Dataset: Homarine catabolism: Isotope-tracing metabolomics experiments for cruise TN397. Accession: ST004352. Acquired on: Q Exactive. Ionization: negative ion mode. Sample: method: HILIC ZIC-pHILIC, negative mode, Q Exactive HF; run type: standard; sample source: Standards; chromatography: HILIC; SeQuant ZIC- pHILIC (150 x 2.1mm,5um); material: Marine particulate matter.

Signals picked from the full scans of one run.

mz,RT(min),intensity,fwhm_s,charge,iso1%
80.9641,19.07,1.0e6,18,-,-
108.0193,19.07,6.5e5,58,-,-
61.9872,19.10,1.5e6,10,-,-
134.0351,19.10,8.2e5,167,-,-
116.9275,19.10,8.0e5,29,-,-
107.0353,19.11,3.4e6,253,1,4
132.0558,19.11,1.6e6,96,-,-
122.0350,19.11,1.1e6,51,-,-
90.0087,19.11,7.9e5,53,-,-
118.0401,19.11,7.3e5,207,-,-
121.0510,19.11,6.8e5,149,-,-
133.0510,19.11,6.2e5,90,-,-
157.0513,19.11,6.2e5,168,1,9
123.0554,19.11,5.6e5,334,1,8
82.0287,19.19,7.3e5,5,-,-
94.9795,19.22,1.1e6,25,-,-
61.0008,19.22,5.4e5,19,-,-
61.9871,19.24,1.3e6,6,-,-
132.0558,19.25,1.3e6,8,-,-
81.0447,19.25,8.5e5,11,-,-
80.9641,19.28,8.2e5,13,-,-
61.9872,19.31,1.4e6,7,-,-
61.9872,19.42,1.3e6,4,-,-
82.0287,19.48,9.4e5,12,1,6
61.9872,19.53,1.4e6,9,-,-
116.9276,19.53,6.5e5,24,-,-
81.0447,19.54,8.1e5,10,-,-
97.0397,19.56,5.7e5,15,-,-
94.9795,19.59,1.2e6,22,-,-
80.9641,19.61,8.3e5,13,-,-
61.9872,19.65,1.3e6,7,-,-
105.0448,19.68,8.0e5,13,-,-
76.9869,19.73,1.4e6,12,-,-
81.0447,19.73,9.0e5,13,-,-
82.0400,19.76,8.3e5,86,-,-
90.0087,19.77,8.0e5,113,-,-
93.0083,19.77,7.8e5,134,-,-
121.0510,19.77,7.1e5,37,1,6
107.0241,19.77,6.8e5,28,-,-
82.0287,19.82,1.1e6,42,-,-
80.9641,19.82,9.5e5,5,-,-
61.9872,19.85,1.5e6,23,-,-
80.9641,19.87,9.1e5,17,-,-
132.9834,19.88,6.3e5,110,-,-
94.9795,19.91,1.0e6,5,-,-
81.0447,19.91,9.1e5,25,-,-
86.0236,19.91,7.6e5,384,-,-
107.0434,19.96,6.2e5,69,-,-
116.9276,20.02,5.7e5,17,-,-
94.9795,20.08,1.0e6,14,-,-
107.0241,20.20,6.0e5,8,-,-
94.9795,20.22,1.1e6,7,-,-
61.9872,20.23,1.4e6,12,-,-
81.0447,20.33,9.1e5,40,1,6
68.0130,20.34,1.9e6,223,-,-
132.0558,20.34,1.8e6,69,-,-
122.0350,20.34,1.2e6,76,-,-
136.0508,20.34,1.2e6,72,-,-
82.0287,20.34,1.1e6,13,1,6
105.0448,20.34,9.3e5,14,-,-
95.0240,20.34,8.6e5,131,1,6
93.0084,20.34,8.1e5,27,-,-
133.0511,20.34,6.8e5,54,-,-
108.0193,20.34,6.1e5,51,-,-
98.0237,20.34,5.4e5,287,-,-
61.9872,20.37,1.9e6,8,-,-
74.0236,20.37,6.2e5,261,-,-
94.9795,20.49,9.9e5,20,-,-
80.9641,20.49,9.2e5,30,-,-
61.0007,20.56,6.0e5,79,-,-
82.0287,20.66,7.9e5,15,-,-
80.9641,20.66,7.1e5,11,-,-
61.9872,20.82,1.3e6,10,-,-
80.9641,20.89,6.9e5,6,-,-
61.9872,20.91,1.3e6,8,-,-
90.9703,20.92,2.3e6,223,-,-
132.0559,20.96,1.3e6,241,-,-
122.0350,20.96,9.2e5,31,-,-
82.0287,20.96,9.0e5,29,-,-
105.0448,20.96,7.0e5,121,-,-
76.9869,20.97,1.2e6,11,-,-
61.9872,21.03,1.2e6,6,-,-
61.9872,21.17,1.2e6,6,-,-
80.9641,21.20,7.3e5,8,-,-
122.0350,21.26,7.7e5,9,-,-
94.9795,21.35,9.3e5,83,-,-
61.9872,21.37,1.4e6,10,-,-
80.9641,21.39,6.8e5,9,-,-
61.9872,21.48,1.1e6,6,-,-
82.0287,21.48,8.6e5,31,-,-
134.0351,21.48,7.6e5,117,-,-
82.0400,21.48,6.3e5,66,-,-
61.9872,21.56,1.2e6,5,-,-
90.0087,21.59,8.8e5,24,1,6
122.0350,21.60,1.0e6,29,-,-
81.0447,21.60,8.0e5,53,-,-
120.0558,21.60,7.0e5,121,-,-
107.0241,21.60,5.7e5,45,1,8
80.9641,21.63,6.7e5,18,-,-
76.9869,21.75,1.2e6,4,-,-
90.0087,21.75,7.2e5,10,-,-
61.9872,21.82,1.5e6,9,-,-
82.0287,21.83,8.0e5,9,1,5
80.9641,21.85,6.8e5,7,-,-
81.0447,21.92,6.5e5,10,-,-
61.9872,21.97,1.3e6,7,-,-
80.9641,22.00,7.2e5,30,-,-
61.9872,22.03,1.2e6,4,-,-
61.9872,22.15,1.1e6,5,-,-
61.9872,22.23,1.2e6,4,-,-
61.9872,22.31,1.3e6,9,-,-
76.9869,22.34,1.2e6,9,-,-
82.0287,22.39,9.3e5,14,-,-
90.0087,22.39,6.8e5,35,-,-
81.0447,22.43,7.2e5,18,-,-
80.9641,22.51,7.3e5,9,-,-
81.0447,22.57,7.6e5,12,-,-
82.0400,22.57,5.9e5,87,-,-
61.9872,22.58,1.2e6,23,-,-
94.9795,22.58,8.0e5,28,-,-
82.0287,22.74,1.1e6,27,-,-
122.0350,22.74,1.0e6,56,-,-
80.9641,22.79,6.8e5,7,-,-
90.0087,22.82,6.3e5,18,-,-
80.9641,22.88,7.5e5,7,-,-
95.0240,22.92,7.5e5,23,-,-
136.0508,22.97,1.0e6,131,-,-
121.0510,22.97,5.2e5,29,-,-
90.0087,23.03,8.0e5,10,-,-
107.0241,23.03,7.9e5,56,-,-
136.0508,23.12,1.1e6,21,-,-
98.0237,23.12,7.8e5,18,-,-
76.9869,23.14,2.4e6,6,-,-
61.9872,23.14,1.4e6,17,-,-
90.0087,23.14,6.4e5,16,-,-
108.0193,23.17,6.7e5,47,-,-
80.9641,23.20,7.4e5,17,-,-
76.9902,23.22,6.5e5,29,-,-
75.9935,23.23,6.0e5,176,-,-
74.9927,23.25,4.3e6,500,-,-
132.9835,23.28,9.1e5,51,-,-
132.9834,23.35,7.5e5,6,-,-
82.0287,23.40,1.2e6,40,-,-
61.9873,23.41,1.1e6,8,-,-
98.0237,23.48,1.2e6,17,-,-
80.9641,23.48,9.7e5,24,-,-
99.0190,23.48,7.6e5,40,-,-
105.0448,23.48,7.2e5,64,-,-
113.0346,23.48,5.7e5,11,-,-
111.0190,23.49,6.5e5,36,-,-
134.0351,23.55,1.0e6,63,-,-
93.0084,23.55,8.1e5,36,-,-
90.0087,23.55,8.1e5,15,-,-
96.0080,23.57,6.4e5,25,-,-
65.0133,23.58,2.8e6,450,-,-
94.9795,23.58,7.9e5,45,-,-
97.0397,23.60,9.9e5,27,-,-
99.0189,23.60,9.5e5,12,-,-
81.0447,23.60,7.6e5,17,-,-
76.9869,23.61,4.5e6,16,-,-
98.0237,23.64,1.5e6,14,-,-
61.9872,23.64,1.1e6,10,-,-
125.0347,23.64,9.0e5,22,-,-
95.0240,23.66,1.2e6,44,-,-
94.9795,23.74,8.7e5,78,-,-
105.0448,23.74,7.0e5,45,-,-
91.0291,23.75,2.6e6,520,-,-
107.0241,23.75,1.4e6,17,-,-
74.0236,23.75,1.4e6,37,-,-
99.0189,23.75,1.1e6,7,1,4
93.0083,23.75,9.8e5,6,-,-
80.9641,23.78,1.0e6,15,-,-
82.0287,23.80,1.3e6,17,-,-
95.0240,23.81,1.4e6,9,-,-
97.0397,23.81,1.0e6,5,-,-
125.0347,23.81,1.0e6,13,-,-
113.0346,23.81,7.7e5,27,-,-
124.0507,23.81,7.6e5,159,1,7
65.9974,23.83,9.3e5,32,-,-
82.0400,23.83,5.4e5,76,-,-
90.0087,23.84,6.3e5,4,-,-
96.0080,23.86,7.1e5,17,-,-
80.9641,23.87,9.7e5,6,-,-
99.0189,23.92,1.1e6,11,-,-
65.0133,23.97,2.5e6,5,-,-
74.0236,23.97,1.5e6,11,-,-
97.0397,23.97,1.1e6,9,-,-
81.0447,23.97,7.8e5,26,-,-
111.0554,23.97,6.2e5,99,-,-
132.9834,24.01,9.0e5,41,-,-
99.0190,24.03,1.1e6,11,-,-
111.0190,24.03,9.9e5,32,-,-
97.0397,24.06,8.8e5,5,-,-
76.9902,24.06,6.2e5,14,-,-
76.9869,24.10,7.9e6,7,-,-
65.0133,24.10,2.5e6,8,-,-
74.0236,24.10,1.6e6,10,-,-
61.9872,24.10,1.2e6,13,-,-
107.0353,24.14,1.4e6,25,-,-
97.0397,24.14,9.5e5,5,1,7
96.0080,24.14,8.9e5,18,1,6
99.0189,24.15,1.2e6,8,1,7
113.0346,24.15,8.3e5,9,-,-
61.9872,24.20,1.2e6,5,-,-
76.9894,24.20,9.6e5,8,-,-
99.0189,24.26,1.1e6,10,-,-
97.0397,24.26,1.0e6,13,-,-
80.9641,24.27,1.1e6,24,-,-
61.0007,24.27,5.5e5,75,-,-
90.9703,24.34,3.7e6,194,-,-
132.9834,24.35,7.9e5,29,-,-
76.9902,24.35,5.8e5,36,-,-
80.9641,24.41,1.1e6,8,-,-
113.0346,24.41,9.2e5,13,-,-
105.0448,24.41,5.6e5,10,-,-
74.0236,24.43,1.4e6,9,-,-
83.0240,24.47,7.3e6,98,-,-
68.0130,24.47,5.2e6,92,-,-
74.0236,24.47,1.8e6,6,-,-
65.9974,24.47,1.1e6,56,-,-
96.0080,24.47,9.9e5,8,1,5
137.0348,24.47,7.9e5,85,-,-
123.0191,24.47,5.4e5,88,-,-
109.0397,24.49,4.8e6,128,-,-
107.0241,24.52,1.6e6,54,-,-
97.0397,24.52,1.2e6,27,-,-
107.0355,24.52,1.2e6,4,-,-
121.0398,24.52,8.4e5,96,-,-
113.0346,24.52,8.3e5,5,-,-
80.9641,24.58,1.2e6,20,-,-
75.0076,24.60,1.2e6,76,-,-
140.0457,24.60,5.8e5,73,-,-
74.0236,24.61,1.7e6,7,-,-
95.0240,24.61,1.6e6,68,-,-
152.0458,24.61,6.0e5,93,-,-
98.0237,24.63,2.1e6,75,-,-
122.0350,24.63,2.1e6,101,-,-
92.0243,24.63,1.9e6,226,-,-
136.0508,24.63,1.6e6,97,-,-
108.0193,24.63,1.2e6,99,-,-
93.0083,24.63,9.4e5,10,-,-
105.0448,24.63,6.9e5,31,-,-
65.0133,24.64,2.7e6,42,-,-
66.0086,24.64,1.3e6,99,-,-
125.0347,24.64,1.2e6,46,-,-
107.0356,24.66,9.8e5,4,-,-
61.9874,24.66,9.6e5,5,-,-
69.0083,24.69,1.1e6,93,-,-
113.0346,24.69,9.2e5,8,-,-
81.0447,24.69,7.0e5,38,-,-
82.0287,24.70,1.7e6,69,-,-
99.0189,24.70,1.3e6,25,-,-
125.0347,24.70,1.3e6,9,-,-
110.0350,24.70,8.9e5,99,1,5
85.0032,24.70,5.6e5,72,-,-
93.0083,24.73,8.7e5,5,-,-
74.0236,24.75,1.8e6,8,-,-
96.0080,24.75,1.2e6,29,-,-
111.0190,24.75,1.1e6,54,-,-
132.0558,24.75,7.7e5,17,-,-
114.0187,24.75,6.3e5,83,-,-
75.0076,24.78,1.1e6,15,-,-
93.0083,24.78,8.9e5,7,-,-
86.0237,24.81,1.7e6,98,-,-
132.9834,24.82,5.6e5,5,-,-
107.0355,24.84,9.6e5,4,-,-
72.9920,24.84,6.5e5,73,-,-
145.0512,24.85,5.6e5,26,-,-
125.0347,24.87,1.2e6,8,-,-
99.0189,24.89,1.3e6,6,-,-
97.0397,24.92,1.1e6,5,-,-
93.0083,24.92,7.7e5,5,-,-
119.0241,24.92,7.5e5,92,-,-
80.9641,24.93,1.0e6,8,-,-
121.0398,24.93,7.9e5,6,-,-
113.0346,24.95,9.6e5,16,-,-
137.0348,24.95,7.0e5,7,-,-
124.0507,24.95,6.2e5,7,-,-
